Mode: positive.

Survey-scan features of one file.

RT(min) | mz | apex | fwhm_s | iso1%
16.15 | 648.644 | 5.0e1 | 11 | -
16.15 | 660.647 | 5.0e1 | 20 | -
16.15 | 588.549 | 4.6e1 | 18 | -
16.15 | 143.968 | 3.9e1 | 4 | -
16.15 | 577.546 | 2.9e1 | 5 | -
16.15 | 528.553 | 1.8e1 | 7 | -
16.16 | 546.508 | 3.5e1 | 13 | -
16.16 | 623.629 | 3.5e1 | 5 | -
16.16 | 628.564 | 3.0e1 | 5 | -
16.16 | 600.544 | 3.0e1 | 2 | -
16.16 | 702.684 | 2.8e1 | 4 | -
16.16 | 525.517 | 2.5e1 | 6 | -
16.16 | 513.525 | 1.9e1 | 5 | -
16.16 | 691.521 | 1.7e1 | 5 | -
16.16 | 751.528 | 1.7e1 | 4 | -
16.16 | 393.306 | 1.4e1 | 5 | -
16.17 | 616.581 | 5.2e1 | 16 | -
16.17 | 591.563 | 4.3e1 | 4 | -
16.17 | 553.558 | 3.6e1 | 5 | -
16.17 | 563.535 | 3.2e1 | 8 | -
16.17 | 510.514 | 3.2e1 | 7 | -
16.17 | 570.604 | 2.6e1 | 5 | -
16.17 | 399.325 | 1.9e1 | 6 | -
16.17 | 717.702 | 1.6e1 | 5 | -
16.17 | 757.621 | 9.1e0 | 6 | -
16.18 | 619.605 | 3.8e1 | 12 | -
16.18 | 339.349 | 2.9e1 | 20 | -
16.18 | 682.631 | 2.4e1 | 4 | -
16.18 | 715.206 | 1.7e1 | 10 | -
16.18 | 149.028 | 1.2e1 | 11 | -
16.18 | 662.666 | 5.1e1 | 5 | -
16.18 | 524.518 | 4.1e1 | 4 | 44
16.18 | 664.669 | 4.1e1 | 5 | -
16.18 | 184.988 | 4.0e1 | 6 | -
16.18 | 652.671 | 3.9e1 | 6 | -
16.18 | 565.559 | 3.5e1 | 9 | -
16.18 | 319.303 | 3.2e1 | 3 | -
16.18 | 549.518 | 3.0e1 | 9 | -
16.18 | 103.959 | 2.8e1 | 20 | -
16.18 | 556.586 | 2.5e1 | 11 | -
